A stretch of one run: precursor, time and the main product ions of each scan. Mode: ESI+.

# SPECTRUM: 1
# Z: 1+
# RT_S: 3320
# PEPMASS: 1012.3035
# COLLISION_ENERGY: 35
325.0100;49.27
341.1143;26.78
354.9532;41.94
370.9902;35.38
428.9405;100.00
441.2621;7.53
444.9266;27.15
502.5061;49.71
503.2797;7.37
519.1629;9.33
587.2236;9.01
637.3303;10.49
700.8069;14.05
705.5682;6.68
881.4299;10.97
944.3367;8.41
962.1537;33.40
962.7703;9.13
$$$$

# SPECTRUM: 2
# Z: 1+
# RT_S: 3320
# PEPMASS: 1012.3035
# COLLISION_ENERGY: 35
325.1323;18.23
326.9961;12.07
340.9503;37.30
355.0247;36.52
356.1635;8.19
370.8309;56.10
372.0332;6.93
414.9512;9.92
429.0236;100.00
444.7510;37.18
445.6582;9.55
502.5598;35.16
503.2844;23.30
504.0057;10.58
519.0370;22.88
962.3469;34.72
963.1240;8.98
963.8173;22.55
$$$$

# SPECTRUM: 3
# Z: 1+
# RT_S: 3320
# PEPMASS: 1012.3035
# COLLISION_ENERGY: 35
325.1310;38.75
341.1558;68.26
342.0893;30.74
355.0546;51.71
356.1909;52.34
370.8771;62.16
428.9758;100.00
430.0922;36.35
431.1434;39.14
444.5350;37.21
447.0427;21.57
502.7627;35.60
505.0182;35.23
709.4420;21.03
732.6542;28.59
963.8247;35.38
964.6744;37.13
995.8430;35.33
$$$$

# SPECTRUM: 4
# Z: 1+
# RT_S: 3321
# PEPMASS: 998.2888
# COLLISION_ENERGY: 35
285.3240;39.26
326.7969;59.42
341.0896;50.83
355.1650;46.17
429.1188;59.77
429.9878;34.74
558.5695;33.89
567.5598;37.23
632.6594;32.20
642.5710;53.86
648.1553;32.13
687.1179;37.11
743.3232;59.52
797.3309;36.96
882.3480;38.16
930.7258;56.25
944.5728;43.29
962.3706;100.00
$$$$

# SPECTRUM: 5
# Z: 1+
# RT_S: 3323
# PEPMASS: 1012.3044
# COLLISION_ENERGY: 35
281.0233;9.66
295.0577;10.61
325.1300;21.63
326.9755;12.08
341.1183;36.72
354.9249;48.63
371.0520;38.62
429.0780;100.00
444.8240;40.84
502.7906;59.81
553.4153;5.87
666.2839;13.33
683.3778;8.27
945.7405;14.16
952.5593;8.63
962.1910;35.30
962.9908;13.95
995.2928;12.27
$$$$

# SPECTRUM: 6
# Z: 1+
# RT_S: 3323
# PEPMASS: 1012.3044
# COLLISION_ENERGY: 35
325.2188;57.03
326.7397;28.10
327.3795;15.62
340.8769;50.73
341.9565;53.76
355.1050;55.81
370.8896;47.00
415.1002;18.32
428.9980;94.58
429.8793;42.82
444.9951;66.65
445.8921;35.74
502.7900;90.14
504.0806;28.20
856.8210;14.48
910.4340;15.44
962.9651;100.00
963.7462;17.94
$$$$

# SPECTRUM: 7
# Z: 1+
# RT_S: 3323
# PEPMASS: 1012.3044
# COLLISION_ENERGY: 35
281.9044;33.54
325.2015;56.93
326.1842;36.40
327.1300;31.27
341.0958;96.58
341.9771;43.73
354.9976;94.58
356.2540;40.36
371.0033;97.66
372.1354;28.49
428.9519;100.00
430.0649;68.85
444.9971;21.08
446.0300;49.73
502.9388;69.63
503.7469;57.13
963.2230;83.54
964.2251;60.79
$$$$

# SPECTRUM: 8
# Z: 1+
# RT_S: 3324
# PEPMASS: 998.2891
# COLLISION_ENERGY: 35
338.0908;42.38
341.1672;55.86
363.3675;51.32
502.8748;57.13
638.4604;38.60
642.8176;55.81
671.5077;35.23
687.7608;33.74
717.5348;35.13
843.7866;52.39
844.6700;64.89
846.0372;61.28
846.6595;49.49
898.6750;35.30
937.9960;78.37
944.8215;47.97
952.2091;34.06
962.8984;100.00
$$$$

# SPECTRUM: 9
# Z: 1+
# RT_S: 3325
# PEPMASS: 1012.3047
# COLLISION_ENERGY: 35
281.1138;14.07
324.9153;18.77
326.9924;9.78
341.0825;74.95
355.1931;41.67
370.8184;36.47
414.9520;17.53
428.9928;100.00
445.0434;19.31
502.7017;23.94
503.3575;7.95
703.3422;7.34
717.8724;6.49
849.5039;8.14
855.0573;7.27
867.5200;12.11
962.2134;54.88
962.8745;12.42
$$$$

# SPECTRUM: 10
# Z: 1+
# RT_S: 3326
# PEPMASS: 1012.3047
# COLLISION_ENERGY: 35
281.2262;15.92
325.0312;53.12
326.8893;17.36
341.0843;75.93
342.1913;13.39
355.0095;69.38
356.1243;15.22
370.8096;54.30
372.0526;21.39
415.1379;11.61
428.9839;100.00
429.9465;14.92
444.8019;29.98
502.7772;50.59
503.6784;26.12
518.8013;17.00
962.4998;33.33
963.5962;61.72
$$$$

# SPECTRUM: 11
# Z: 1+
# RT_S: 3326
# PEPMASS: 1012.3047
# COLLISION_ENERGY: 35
325.0468;19.12
326.0208;12.54
341.1053;49.56
342.1176;24.87
343.0482;16.72
355.1459;58.30
355.8737;21.15
370.8160;27.61
371.9680;20.29
429.0536;100.00
429.9822;29.08
444.8285;33.69
446.9861;13.53
502.8611;38.53
503.9430;19.76
928.6875;14.32
963.3492;26.10
964.2997;29.05
$$$$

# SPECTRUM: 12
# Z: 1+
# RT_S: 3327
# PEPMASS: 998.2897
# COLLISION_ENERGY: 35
324.9711;89.36
326.7938;73.83
354.9051;36.91
429.3960;42.70
475.6710;89.31
602.7081;67.19
637.8012;55.42
643.9796;41.14
668.8568;43.19
686.0446;70.41
701.6273;50.49
727.7776;92.77
814.5742;81.05
876.2950;40.82
895.6301;60.89
911.7507;100.00
913.2863;62.79
979.5249;73.39
$$$$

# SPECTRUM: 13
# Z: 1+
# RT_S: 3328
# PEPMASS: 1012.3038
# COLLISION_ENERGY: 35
325.1434;26.00
326.9486;19.38
341.0889;81.20
355.1123;64.45
356.1585;15.00
370.9001;64.01
371.8925;9.38
415.0714;8.25
428.9930;100.00
430.0796;14.98
444.7853;51.51
502.8348;67.58
503.7620;13.06
707.3290;9.63
843.3163;6.65
962.1293;14.83
993.4463;10.48
995.7802;7.97
$$$$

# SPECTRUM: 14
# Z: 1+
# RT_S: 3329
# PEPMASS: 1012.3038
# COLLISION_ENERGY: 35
282.1347;15.70
325.2226;41.41
341.1656;51.66
355.1337;42.58
370.9495;46.53
415.1551;15.20
429.0278;100.00
429.9825;33.15
444.9418;73.97
446.0102;41.85
502.8207;47.58
503.8757;11.64
721.7520;12.81
867.6053;10.42
925.8517;12.60
962.3082;26.76
963.4546;47.19
996.8712;10.99
$$$$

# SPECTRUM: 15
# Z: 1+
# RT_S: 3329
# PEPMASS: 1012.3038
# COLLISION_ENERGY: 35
325.0625;36.99
326.8976;45.63
341.1690;71.19
342.0528;26.10
343.0381;34.30
355.2084;39.99
356.1664;51.95
370.8511;27.88
371.8556;44.75
429.0445;100.00
430.1346;60.21
431.0774;22.46
445.0711;77.59
502.6060;38.92
503.7085;27.86
661.4672;18.82
709.4222;18.63
963.9243;63.38
$$$$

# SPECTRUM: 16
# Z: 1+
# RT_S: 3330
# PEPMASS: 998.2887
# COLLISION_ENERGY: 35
355.0223;24.48
429.1579;17.50
431.2254;25.29
501.8065;28.08
596.4821;97.71
638.6628;18.65
658.1677;24.96
661.7729;27.27
665.4742;18.16
765.8846;32.50
780.1812;20.35
786.4352;18.36
809.6703;44.90
909.0873;31.62
935.5107;40.38
938.7867;25.17
961.9978;100.00
962.9456;30.44
$$$$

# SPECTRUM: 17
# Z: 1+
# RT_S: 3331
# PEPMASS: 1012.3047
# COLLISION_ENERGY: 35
281.0634;12.25
282.2086;9.69
325.1975;32.79
341.0640;52.88
342.0335;20.18
355.0178;72.22
355.9545;22.22
370.9557;54.35
372.2707;12.70
415.1426;9.47
428.9630;100.00
429.9830;26.44
444.9121;55.22
502.7797;62.26
757.4662;11.11
957.3145;14.14
963.6907;10.91
992.8474;10.63
$$$$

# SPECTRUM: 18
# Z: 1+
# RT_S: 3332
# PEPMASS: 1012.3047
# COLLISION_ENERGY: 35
282.0797;9.69
325.0145;19.06
341.0921;37.92
341.9588;14.12
354.9081;30.98
356.0725;9.60
370.9810;27.73
371.8368;13.33
428.8835;100.00
430.1515;15.23
444.9230;32.42
445.7690;24.51
502.7966;31.05
503.9926;19.95
518.7144;9.63
681.6931;9.28
915.4794;9.77
962.9667;21.34
$$$$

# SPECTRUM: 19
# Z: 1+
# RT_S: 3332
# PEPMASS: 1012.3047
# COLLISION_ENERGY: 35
324.9593;52.54
326.0828;38.70
326.9948;30.83
341.1365;84.72
342.0191;30.15
355.0809;80.86
356.0879;78.22
370.8954;72.07
372.0833;65.28
373.0639;28.71
428.9995;100.00
429.9400;84.72
431.0086;59.42
445.0176;97.90
446.9193;31.74
502.8456;65.09
503.9115;65.23
962.7769;37.48
$$$$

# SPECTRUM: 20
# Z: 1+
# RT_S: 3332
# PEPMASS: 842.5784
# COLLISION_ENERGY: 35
359.3145;58.94
361.2036;64.11
363.3320;65.87
369.3486;41.04
493.5327;33.91
510.1102;91.21
525.3875;71.63
597.7960;73.83
598.6460;58.89
613.4756;44.24
647.6213;24.27
663.2756;100.00
663.9033;24.74
687.6223;41.60
723.9638;33.33
782.6098;39.16
823.8691;51.46
825.1879;36.69
$$$$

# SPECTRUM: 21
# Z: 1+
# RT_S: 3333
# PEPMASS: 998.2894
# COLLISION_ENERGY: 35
281.0205;24.40
325.1903;16.16
355.2292;20.46
428.7524;16.67
475.4499;12.01
645.4897;11.70
669.9548;12.38
684.9216;24.55
690.5561;11.21
715.3666;28.15
817.5670;55.42
830.2323;30.03
835.5098;12.49
847.7218;18.12
896.4706;20.86
943.4275;15.23
962.4211;100.00
967.7078;15.86
$$$$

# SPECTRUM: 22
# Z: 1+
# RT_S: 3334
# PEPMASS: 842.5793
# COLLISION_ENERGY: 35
269.2498;5.66
283.2673;4.88
357.1664;3.07
358.7532;5.72
359.3580;36.01
361.3461;34.38
363.3253;7.25
523.1778;3.41
553.3669;4.89
571.5329;8.15
579.5389;3.51
645.4680;14.06
663.3685;100.00
806.9086;10.52
807.5362;6.67
823.3746;4.00
824.5014;5.46
825.2679;7.50
$$$$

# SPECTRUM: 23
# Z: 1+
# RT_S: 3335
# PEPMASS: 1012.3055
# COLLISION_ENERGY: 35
281.1528;13.57
325.0576;47.00
327.2430;26.81
341.1664;19.02
355.1027;100.00
370.8874;42.60
429.1097;92.97
444.8984;66.11
503.0090;41.65
519.0659;13.46
681.4614;10.08
685.6733;6.81
706.4584;8.78
707.8015;6.65
717.4984;11.24
755.3907;15.03
962.1248;35.08
962.7832;12.46
$$$$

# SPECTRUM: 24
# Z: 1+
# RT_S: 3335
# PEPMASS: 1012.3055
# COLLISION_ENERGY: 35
325.1682;11.10
341.0934;57.76
342.1869;22.89
355.1476;56.84
355.9590;13.77
370.8915;49.83
371.9425;20.79
428.9948;100.00
429.9851;22.05
444.4257;28.27
445.1895;31.42
446.2117;18.26
502.8234;68.46
503.8366;15.31
707.5885;11.63
962.3779;29.49
963.1614;54.20
966.8846;15.55
$$$$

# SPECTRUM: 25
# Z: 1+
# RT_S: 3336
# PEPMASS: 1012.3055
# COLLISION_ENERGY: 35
325.0472;65.77
327.0482;49.61
341.1024;62.65
342.1295;26.73
355.0514;82.52
355.9329;42.63
370.8322;82.91
371.9262;44.24
428.9915;86.91
430.0467;90.87
444.9634;100.00
445.8130;43.04
502.5568;27.27
503.5608;93.46
504.2993;58.35
963.2344;45.73
964.4070;58.69
965.0098;42.53
$$$$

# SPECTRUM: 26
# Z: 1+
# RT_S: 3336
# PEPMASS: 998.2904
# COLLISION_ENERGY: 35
281.0616;49.98
336.2973;20.08
340.3392;17.86
341.9282;48.36
355.1073;63.18
370.2633;25.32
429.0443;51.81
573.4255;26.32
642.5195;26.37
703.5175;47.49
767.7670;47.95
825.8607;25.68
867.3165;20.95
915.0385;47.80
946.6091;32.89
962.1697;100.00
962.9507;24.88
980.8369;18.40
$$$$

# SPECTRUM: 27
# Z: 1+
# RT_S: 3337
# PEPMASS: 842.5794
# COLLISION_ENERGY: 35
267.3021;4.98
269.2030;6.34
283.1970;3.50
285.2108;6.35
357.2304;3.34
359.1900;43.41
361.3308;40.48
363.3196;7.43
521.2299;4.06
535.4155;3.77
553.3857;7.90
571.4816;8.20
589.5743;3.33
645.4376;11.85
663.3727;100.00
806.6446;4.15
807.3321;12.88
824.8792;3.51
$$$$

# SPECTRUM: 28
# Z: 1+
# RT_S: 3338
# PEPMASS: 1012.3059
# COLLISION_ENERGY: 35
281.1650;14.86
297.0876;6.34
325.0620;47.73
326.9149;11.57
341.0606;79.88
355.0083;69.53
370.9876;75.63
429.0212;100.00
445.0135;29.35
502.8233;64.06
643.1752;9.29
706.8861;6.80
865.8435;8.39
927.2480;12.61
962.1766;34.30
962.8961;12.08
965.8652;6.16
993.6302;11.19
$$$$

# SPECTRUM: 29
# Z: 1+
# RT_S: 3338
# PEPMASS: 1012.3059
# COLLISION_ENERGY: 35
325.0335;27.00
326.3606;30.47
341.0280;100.00
355.0842;65.92
356.0251;15.83
370.8756;36.38
371.9494;18.10
429.0337;82.08
429.9843;52.00
444.6800;27.20
445.4552;14.48
446.0880;14.82
502.6656;28.00
504.0106;16.16
707.7136;22.14
709.4608;20.15
963.7126;44.48
995.5801;13.78
$$$$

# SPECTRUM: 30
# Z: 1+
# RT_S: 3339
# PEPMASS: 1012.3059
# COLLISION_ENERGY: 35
325.1145;35.94
327.0552;26.20
341.1242;66.89
341.9305;24.44
355.0659;100.00
356.9048;14.72
370.9704;65.72
373.0106;14.77
428.9623;64.06
429.9786;53.71
431.1257;16.46
444.8657;37.30
446.1915;21.77
502.7548;31.88
503.8077;39.31
963.1029;16.36
963.7847;23.77
964.8318;27.95
$$$$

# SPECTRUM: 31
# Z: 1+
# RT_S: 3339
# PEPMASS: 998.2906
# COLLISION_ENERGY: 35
324.8357;78.39
355.0121;56.52
371.0204;40.97
553.6343;42.48
624.5015;36.04
689.2686;78.03
724.5298;76.30
787.1429;92.59
827.4973;45.90
831.6322;34.06
839.7072;40.42
846.8340;35.52
874.4248;40.24
930.4626;52.82
948.3616;36.27
951.2823;34.86
952.4945;34.50
979.8643;100.00
$$$$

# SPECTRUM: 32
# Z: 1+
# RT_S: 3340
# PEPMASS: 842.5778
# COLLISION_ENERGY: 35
267.2419;3.53
269.2791;7.30
285.3419;6.52
287.3336;3.88
359.2990;45.51
361.2298;39.87
363.3046;6.83
521.3940;4.94
522.9494;2.82
553.4131;4.04
571.4516;7.51
645.5353;9.85
663.3943;100.00
789.4401;4.55
807.3140;16.77
823.6519;3.60
824.5880;3.05
825.2845;5.18
$$$$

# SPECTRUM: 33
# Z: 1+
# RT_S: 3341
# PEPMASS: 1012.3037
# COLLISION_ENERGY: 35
281.1669;16.26
325.1100;32.40
341.1318;61.43
355.1490;52.98
370.9308;40.21
429.0226;100.00
444.6725;29.59
502.9037;36.47
518.7084;16.47
547.0206;7.78
685.4476;12.46
695.7057;8.87
749.5670;9.26
864.4530;8.62
953.6403;16.89
962.0095;8.15
962.6213;57.86
993.5295;6.92
$$$$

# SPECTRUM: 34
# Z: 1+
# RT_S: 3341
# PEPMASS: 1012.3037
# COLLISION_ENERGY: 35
325.2464;21.18
327.0850;16.13
341.0265;55.32
341.9690;17.10
355.1003;65.58
356.1171;16.33
370.9220;71.44
371.9449;16.85
428.9038;88.77
429.9475;29.79
444.9492;53.56
445.9747;25.81
502.9302;88.77
709.5255;32.79
757.2356;18.27
961.6656;13.62
963.1116;100.00
963.8562;17.02
$$$$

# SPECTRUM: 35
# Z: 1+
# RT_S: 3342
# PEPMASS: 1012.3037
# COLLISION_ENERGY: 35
325.0324;20.89
341.1359;38.38
342.1317;31.15
355.1007;63.92
370.9567;23.43
428.8264;100.00
429.9384;83.30
430.9610;59.18
444.8939;73.49
445.9307;61.18
503.2213;43.95
504.1785;23.60
707.3384;27.71
709.2333;26.73
769.7021;18.58
851.7351;16.81
963.4121;40.45
964.4747;70.65
$$$$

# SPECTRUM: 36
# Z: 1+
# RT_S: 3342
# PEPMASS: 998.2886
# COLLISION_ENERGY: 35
339.1785;21.26
429.1546;53.12
430.8987;19.38
444.9509;13.27
502.9987;54.79
534.3330;20.80
676.1644;28.71
680.7115;13.38
703.1730;18.02
796.7284;19.45
832.5658;21.84
888.3055;17.63
930.5168;13.31
937.6089;25.34
938.3805;14.25
948.1199;21.81
950.2793;12.29
962.3013;100.00
$$$$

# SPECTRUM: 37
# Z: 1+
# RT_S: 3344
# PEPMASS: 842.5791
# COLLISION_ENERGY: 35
267.2434;4.77
271.2057;2.16
283.1808;2.88
287.2616;3.24
359.3238;35.16
361.2911;38.50
461.4414;2.20
521.1125;4.02
537.5413;2.47
553.4371;3.96
571.4449;6.60
645.5079;6.21
663.4056;100.00
789.3410;2.59
807.2053;16.38
823.9304;2.88
825.0073;7.09
825.8638;2.18
$$$$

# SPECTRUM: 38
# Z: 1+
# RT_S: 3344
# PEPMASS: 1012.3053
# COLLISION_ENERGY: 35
325.1058;37.40
326.4055;8.67
327.2336;10.83
341.1151;71.04
355.2604;42.43
361.0680;6.63
370.9021;51.37
415.2256;20.00
429.1807;100.00
444.9699;69.14
502.8936;47.95
649.3984;10.13
683.2235;8.94
692.9033;13.20
740.0042;6.30
962.4199;59.33
963.1305;6.32
994.8044;6.40
$$$$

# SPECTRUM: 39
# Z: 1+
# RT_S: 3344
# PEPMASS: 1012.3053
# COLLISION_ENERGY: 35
281.1138;11.72
325.1040;35.21
326.9827;21.62
341.0726;58.54
342.0954;11.57
355.1039;69.68
356.0942;13.00
370.8257;41.04
371.9368;17.91
428.9520;100.00
430.1173;24.43
445.0299;22.95
502.8718;40.97
504.0683;15.78
709.4431;36.28
851.7281;14.34
963.3463;22.79
995.3540;10.86
$$$$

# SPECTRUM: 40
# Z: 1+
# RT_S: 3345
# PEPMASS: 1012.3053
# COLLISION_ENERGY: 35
325.1118;30.30
340.9439;45.00
341.9716;43.12
355.0213;54.35
356.0841;43.70
371.0772;58.50
372.0253;20.50
372.9079;23.32
429.0108;46.88
430.1201;69.14
445.2245;18.15
502.6539;45.83
503.8082;22.11
707.4630;35.06
708.4191;25.42
709.6104;100.00
963.7531;31.71
997.8694;28.98
$$$$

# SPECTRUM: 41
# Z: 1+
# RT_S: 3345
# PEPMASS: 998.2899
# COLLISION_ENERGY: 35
327.1845;19.40
341.0442;79.64
354.8366;41.02
428.8257;100.00
503.1246;44.68
505.5545;43.90
530.5879;57.96
576.1790;28.49
641.6863;19.02
642.4424;27.71
701.6368;40.16
702.7718;29.64
809.7444;26.37
815.8290;25.02
816.8163;35.42
912.0187;33.69
962.2800;98.24
963.0427;34.57
$$$$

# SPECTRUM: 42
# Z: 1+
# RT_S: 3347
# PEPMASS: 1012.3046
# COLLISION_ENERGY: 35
280.9185;12.98
324.9569;33.25
325.9652;13.46
327.1458;12.98
341.1501;52.83
342.1284;12.02
355.0140;75.59
356.0169;9.25
370.9376;57.37
371.9726;11.09
415.0106;12.83
428.9253;100.00
430.0134;24.52
444.8910;58.69
502.8477;65.67
707.4006;7.79
709.4073;26.05
925.2988;7.05
$$$$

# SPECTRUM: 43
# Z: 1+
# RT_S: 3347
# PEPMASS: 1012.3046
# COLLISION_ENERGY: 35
282.1566;9.12
325.0479;23.16
326.1210;11.33
341.0700;51.71
342.0050;9.47
354.9513;53.42
356.2142;12.24
370.7124;16.32
428.4566;26.12
429.1359;42.14
430.0851;28.12
444.8500;31.52
502.9015;63.67
504.2041;15.38
707.2286;8.25
709.4972;100.00
962.3551;22.02
963.4061;41.80
$$$$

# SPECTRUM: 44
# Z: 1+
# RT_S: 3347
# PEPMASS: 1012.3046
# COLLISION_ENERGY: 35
325.1553;10.19
341.0446;15.03
342.1078;11.25
355.0678;40.97
356.1344;11.10
370.9235;15.17
371.8038;10.52
429.0359;24.06
429.9468;19.79
430.8811;17.53
444.9927;20.41
503.9295;29.27
707.4931;28.00
709.5049;100.00
710.4889;23.79
963.3086;13.21
964.2559;30.71
995.9828;16.28
$$$$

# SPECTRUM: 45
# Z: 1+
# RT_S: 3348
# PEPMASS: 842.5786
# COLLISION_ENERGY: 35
241.1313;21.75
319.3274;20.34
361.1224;23.90
417.3599;19.87
525.2606;29.15
559.5771;37.26
585.5707;20.54
594.5691;23.03
611.3618;24.83
621.8093;42.55
646.4112;25.68
663.5297;100.00
699.0750;24.04
758.6435;20.64
781.3092;33.64
798.1812;25.39
807.4011;25.93
824.6878;42.41
$$$$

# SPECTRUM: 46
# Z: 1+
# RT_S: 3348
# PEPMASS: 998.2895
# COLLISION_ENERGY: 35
333.2654;17.09
371.0439;16.97
403.4581;16.03
415.2988;14.43
444.6736;15.22
503.1256;12.55
529.1012;16.41
578.5389;16.37
596.5909;12.59
671.5549;20.12
701.6687;15.69
750.4343;31.08
847.5782;20.45
912.4685;27.64
930.6382;25.76
961.2089;13.64
962.4711;100.00
979.7335;38.13
$$$$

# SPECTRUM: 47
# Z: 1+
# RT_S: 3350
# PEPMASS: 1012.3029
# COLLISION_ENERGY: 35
281.0870;11.44
325.0277;40.58
327.1099;13.59
341.1058;57.67
342.0633;9.02
355.1308;69.63
356.1049;16.44
370.9929;57.37
429.0098;100.00
429.9690;22.90
444.8565;50.83
445.9452;8.84
502.8798;43.77
504.0196;6.90
518.6703;19.18
707.4167;15.47
709.4768;27.93
962.5607;9.14
$$$$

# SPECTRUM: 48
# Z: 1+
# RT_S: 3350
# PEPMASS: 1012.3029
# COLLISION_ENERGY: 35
325.1756;25.81
326.9969;14.22
341.0374;54.39
342.1689;15.04
355.1063;49.34
355.9939;10.63
371.0955;44.87
415.0344;12.82
428.9576;100.00
429.9257;19.10
445.0437;38.09
502.8899;51.22
707.5500;21.57
709.4834;86.47
851.7450;11.85
961.7712;14.50
962.7583;13.20
963.6688;16.92
$$$$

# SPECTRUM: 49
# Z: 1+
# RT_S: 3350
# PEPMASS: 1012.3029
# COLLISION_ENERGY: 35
325.0797;29.13
327.0121;9.83
341.1046;20.86
355.0632;23.67
356.1772;17.57
370.7581;20.23
371.9248;13.98
429.1202;39.84
430.1408;15.59
431.0178;17.10
445.0219;15.04
503.8947;12.61
547.4310;8.79
707.4655;34.38
708.4432;13.98
709.4257;100.00
710.5568;25.22
964.4320;46.70
$$$$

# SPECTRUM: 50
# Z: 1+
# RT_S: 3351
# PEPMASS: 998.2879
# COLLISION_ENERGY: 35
281.2755;100.00
340.7870;85.21
355.1317;35.64
428.9846;39.28
475.1689;36.08
626.2834;55.42
658.0437;44.97
690.6769;31.93
700.9249;30.79
713.5500;91.26
810.3629;53.86
831.5670;60.30
858.4130;61.47
886.7896;45.90
945.0782;31.37
961.7869;79.05
962.5232;88.18
979.6899;43.92
$$$$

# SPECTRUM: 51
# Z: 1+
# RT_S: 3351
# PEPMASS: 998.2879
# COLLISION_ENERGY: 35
340.1664;22.51
428.9796;23.02
446.0755;22.71
501.7485;35.33
676.9136;21.00
686.6608;45.43
687.4647;27.22
706.6287;26.10
707.5886;26.20
710.0905;25.24
734.5994;32.10
868.4978;19.87
869.6350;20.79
884.4065;34.94
885.4807;24.27
893.5024;35.74
952.4980;36.99
963.2816;100.00
$$$$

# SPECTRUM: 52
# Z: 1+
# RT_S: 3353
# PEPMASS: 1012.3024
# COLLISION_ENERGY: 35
281.0975;15.59
324.9893;46.58
327.0190;22.49
341.0849;63.13
342.1624;16.32
355.0351;67.04
356.0976;14.07
370.9339;45.95
428.9178;100.00
430.0661;16.03
444.8541;39.99
445.9468;11.16
502.8792;51.46
504.0077;8.70
519.0530;9.89
669.6223;8.07
707.4871;21.80
709.4308;53.86
$$$$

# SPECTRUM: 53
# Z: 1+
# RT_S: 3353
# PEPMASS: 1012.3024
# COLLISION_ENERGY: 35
281.0482;13.37
325.0734;17.94
326.9872;8.57
341.0692;15.41
342.1126;10.47
355.1182;42.02
370.8987;29.86
371.9800;10.57
428.9166;58.64
429.8319;11.57
444.8190;18.35
445.8463;7.56
502.8577;44.82
545.1278;8.47
707.3093;26.78
709.4170;100.00
962.2920;6.73
963.6030;22.36
$$$$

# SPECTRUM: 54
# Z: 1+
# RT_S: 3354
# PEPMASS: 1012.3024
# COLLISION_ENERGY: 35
324.9906;18.35
342.0979;14.60
355.2225;28.17
356.1768;12.70
370.8279;9.08
429.0205;25.98
430.1452;25.54
444.7597;19.09
445.9075;9.01
502.6623;9.33
503.8284;16.10
547.4424;10.57
707.4761;58.06
708.3906;29.13
709.4497;100.00
710.4873;27.10
851.5693;8.49
964.0347;26.29
$$$$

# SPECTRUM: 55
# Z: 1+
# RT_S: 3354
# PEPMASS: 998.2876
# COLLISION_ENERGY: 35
324.9507;34.86
371.2702;26.05
429.0178;57.03
686.3806;24.89
691.4489;26.73
705.3885;36.94
711.7742;22.14
785.2603;50.88
863.8241;33.91
865.2465;22.23
910.6646;27.59
913.6929;29.20
915.4248;32.42
931.5042;21.90
934.0341;23.77
955.6459;23.34
962.6366;27.20
963.6090;100.00
$$$$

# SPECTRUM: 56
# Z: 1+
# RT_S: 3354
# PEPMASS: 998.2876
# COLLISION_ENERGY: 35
355.1652;55.42
367.3773;42.94
429.0345;55.47
515.3997;56.01
611.6210;52.39
624.7300;41.92
671.5762;55.91
681.4630;44.46
685.6276;84.03
692.4918;86.62
701.3646;40.58
702.7715;43.02
724.6737;45.80
798.2574;48.49
809.6122;39.79
834.8743;36.60
896.2174;38.99
962.6560;100.00
$$$$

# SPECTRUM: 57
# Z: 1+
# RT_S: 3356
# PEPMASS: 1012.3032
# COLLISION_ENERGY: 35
325.0757;39.18
326.0815;11.22
327.0924;12.27
340.9768;61.38
342.0399;8.48
355.0056;59.57
356.0173;15.71
370.9353;53.52
372.0785;8.81
428.9152;100.00
430.0483;28.42
430.9898;9.63
444.8828;46.24
502.8970;44.04
504.0320;10.23
707.4968;25.34
709.3411;85.69
710.4034;21.70
$$$$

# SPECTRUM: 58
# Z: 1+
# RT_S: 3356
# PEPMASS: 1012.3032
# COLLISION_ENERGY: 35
281.0688;13.44
325.1340;33.08
327.1233;8.02
341.1704;38.99
355.0764;40.04
371.0294;39.43
415.0114;9.58
428.8943;100.00
444.9076;22.74
502.9821;41.97
733.7454;6.66
880.3990;6.22
909.7660;5.96
911.8584;9.72
953.5554;7.82
962.4661;35.50
993.5437;10.68
994.5739;5.55
$$$$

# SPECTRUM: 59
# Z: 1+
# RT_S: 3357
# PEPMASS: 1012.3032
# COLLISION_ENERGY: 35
327.0546;7.22
341.0458;7.27
341.9657;6.52
354.9816;8.30
356.0353;5.38
370.9852;14.28
371.9745;13.70
373.1226;6.75
428.9553;22.19
429.9402;12.23
430.8846;5.80
707.4209;37.87
708.3567;11.72
709.4268;100.00
710.5071;32.13
851.5088;7.21
962.8997;7.73
964.2191;9.77
$$$$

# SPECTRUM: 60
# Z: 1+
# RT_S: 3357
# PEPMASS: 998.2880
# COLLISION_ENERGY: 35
325.2167;100.00
354.7437;23.32
429.1107;35.03
502.9510;32.98
564.6801;68.16
700.5478;20.96
733.6474;32.93
741.3433;31.81
801.4843;22.66
832.7517;21.77
852.3905;18.75
894.3435;26.07
899.4330;30.42
912.2643;19.25
930.1075;36.94
937.6740;49.46
962.3250;19.40
962.9656;26.64
$$$$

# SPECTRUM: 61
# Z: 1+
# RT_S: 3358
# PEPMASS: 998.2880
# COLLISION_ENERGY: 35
326.8265;16.78
355.2096;20.79
470.5026;17.72
475.3556;21.55
493.2257;16.11
502.8014;17.96
632.3957;15.55
675.6902;17.32
681.4141;62.35
687.3119;26.22
701.6394;32.15
705.5291;16.22
717.7321;18.29
951.8894;17.57
963.0352;43.99
963.7178;100.00
980.7460;15.77
981.6721;17.16
$$$$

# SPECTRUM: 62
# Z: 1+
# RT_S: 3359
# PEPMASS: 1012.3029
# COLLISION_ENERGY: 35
281.1210;15.21
325.0582;40.70
327.0037;14.84
341.1092;70.95
355.1214;68.55
355.9850;21.15
370.8805;60.79
415.1682;13.93
428.9378;100.00
430.0181;28.20
444.9192;43.29
446.0553;10.83
502.9906;44.26
518.7609;10.83
668.3243;13.28
669.4344;17.21
707.4326;42.72
709.3654;82.47
$$$$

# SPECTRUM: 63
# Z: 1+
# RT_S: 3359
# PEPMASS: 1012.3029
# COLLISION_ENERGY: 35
325.1464;6.02
327.1081;5.45
341.1699;5.50
355.0765;17.47
370.9523;12.40
372.0053;5.75
429.0728;24.23
444.8715;10.65
446.1642;4.58
502.7570;11.53
503.8170;8.54
547.3007;5.16
707.3837;54.59
709.5163;100.00
851.7423;6.19
885.6783;5.25
962.5923;6.70
963.4998;7.34
$$$$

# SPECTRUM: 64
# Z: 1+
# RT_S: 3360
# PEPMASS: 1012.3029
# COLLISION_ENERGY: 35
325.0207;13.89
341.1301;20.15
355.2174;17.31
356.1074;6.97
370.9966;24.02
428.8821;39.67
430.0231;23.83
431.0150;7.30
444.9317;14.88
445.9462;11.96
502.7955;18.77
503.8411;16.87
707.2456;54.49
708.6187;31.76
709.4980;100.00
710.4414;33.84
852.6603;8.72
963.4861;12.43
$$$$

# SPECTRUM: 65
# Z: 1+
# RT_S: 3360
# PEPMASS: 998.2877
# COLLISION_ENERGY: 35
325.1611;27.56
354.9926;28.61
445.2354;26.54
511.5485;36.23
604.6500;42.29
669.5734;62.30
671.0571;44.58
676.2991;28.20
741.5930;34.62
832.1991;25.73
842.7441;33.74
854.7148;31.91
885.4670;37.50
888.5857;31.96
898.8550;67.58
939.5955;30.81
962.5513;100.00
979.2625;71.83
$$$$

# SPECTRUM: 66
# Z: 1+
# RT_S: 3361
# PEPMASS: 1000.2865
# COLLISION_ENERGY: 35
357.0461;21.08
429.3488;45.09
517.2443;37.82
600.4427;25.98
643.8003;31.20
687.6246;22.03
691.6250;31.86
701.3618;23.16
714.2226;41.75
741.6808;24.23
817.7919;16.48
845.3807;20.04
913.3973;16.41
939.6427;27.05
946.4692;44.36
963.9535;100.00
964.7583;64.36
983.0266;67.33
$$$$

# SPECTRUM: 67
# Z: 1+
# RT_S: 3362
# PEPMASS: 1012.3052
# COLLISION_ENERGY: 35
325.0538;43.21
340.9778;66.55
342.1395;13.77
354.9791;54.49
356.1711;10.77
370.8725;41.99
429.0277;100.00
430.0524;19.56
444.8816;44.07
502.7511;47.34
503.8953;16.16
518.8510;10.22
667.6597;14.73
668.5995;8.56
669.3217;18.32
707.2704;28.64
709.4624;75.15
859.7015;7.40
$$$$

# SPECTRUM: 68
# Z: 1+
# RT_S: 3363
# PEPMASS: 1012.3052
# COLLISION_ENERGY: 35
281.2263;6.24
324.9693;15.08
328.0245;7.42
341.1194;30.59
355.0656;31.54
370.9355;20.17
415.1105;7.32
428.9180;42.90
429.9288;12.66
445.0224;28.93
502.8260;32.98
545.4861;9.29
547.3943;9.83
707.4085;51.42
709.3619;100.00
851.6155;7.04
962.7014;18.27
963.6470;10.08
$$$$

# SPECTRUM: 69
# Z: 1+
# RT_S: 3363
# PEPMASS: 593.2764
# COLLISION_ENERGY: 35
533.2889;100.00
534.3410;22.11
565.3718;2.68
575.3588;2.73
$$$$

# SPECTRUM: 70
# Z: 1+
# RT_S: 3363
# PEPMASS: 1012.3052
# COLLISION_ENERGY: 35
324.9293;9.68
341.0587;8.51
354.8566;9.89
428.9474;23.39
429.9472;10.69
444.9793;8.25
445.8294;6.37
504.2235;12.40
545.5247;8.09
547.4531;9.49
707.4245;68.02
708.4202;15.54
709.4594;100.00
710.6055;42.29
851.7882;6.43
955.0051;6.12
963.9762;10.81
995.5240;7.09
$$$$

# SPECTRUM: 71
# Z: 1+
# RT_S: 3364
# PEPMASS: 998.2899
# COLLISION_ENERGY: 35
281.1818;39.62
324.7670;43.60
354.8636;28.37
415.3363;50.05
429.0210;67.43
661.2779;60.01
685.6215;42.36
688.3208;31.30
702.6582;65.87
715.2116;28.66
790.7271;50.63
835.2390;34.20
868.5420;39.65
870.9153;36.25
881.3330;52.49
962.1543;56.35
962.9180;42.46
979.4706;100.00
$$$$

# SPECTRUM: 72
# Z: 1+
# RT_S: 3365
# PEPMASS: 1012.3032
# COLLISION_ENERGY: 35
281.1428;12.02
325.0824;36.23
326.9127;10.11
341.0163;47.27
342.0743;11.10
355.1477;66.89
356.1913;10.78
370.8973;35.25
415.1351;14.40
428.9731;100.00
430.0798;16.80
444.9023;49.98
445.8987;15.76
502.8787;41.87
503.6558;11.32
669.3571;11.26
707.4351;46.63
709.5111;65.62
$$$$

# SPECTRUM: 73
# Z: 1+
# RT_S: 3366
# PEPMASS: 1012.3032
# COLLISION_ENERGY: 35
325.1785;19.09
326.7215;7.33
341.1050;37.62
355.0806;36.77
371.0064;29.25
415.0270;9.36
428.9783;49.90
430.0951;15.89
445.0063;20.48
446.0551;7.48
502.7937;23.39
504.0572;6.46
707.4713;71.00
709.4158;100.00
851.7418;10.46
961.8032;10.21
962.8987;18.13
963.7446;10.73
$$$$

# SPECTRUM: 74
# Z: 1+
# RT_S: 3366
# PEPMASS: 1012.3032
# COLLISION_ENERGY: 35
325.0163;14.79
341.0909;13.49
342.1035;13.33
354.9828;21.07
356.2330;16.71
370.8833;25.22
428.9895;34.47
430.0038;20.74
444.8195;9.44
446.0315;13.61
502.8936;10.67
503.9043;19.63
707.4215;58.94
708.5023;21.57
709.4272;100.00
710.4412;27.17
963.4606;18.05
964.5647;10.35
$$$$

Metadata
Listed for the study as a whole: Physcomitrium patens, blank sample
Acquired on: LTQ-Orbitrap XL (Thermo Fisher Scientific)
This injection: tissue: gametophore; organism: Physcomitrium patens; treatment: control; strain: Gransden
Data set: Physcomitrella patens metabolite analysis using stable isotopes
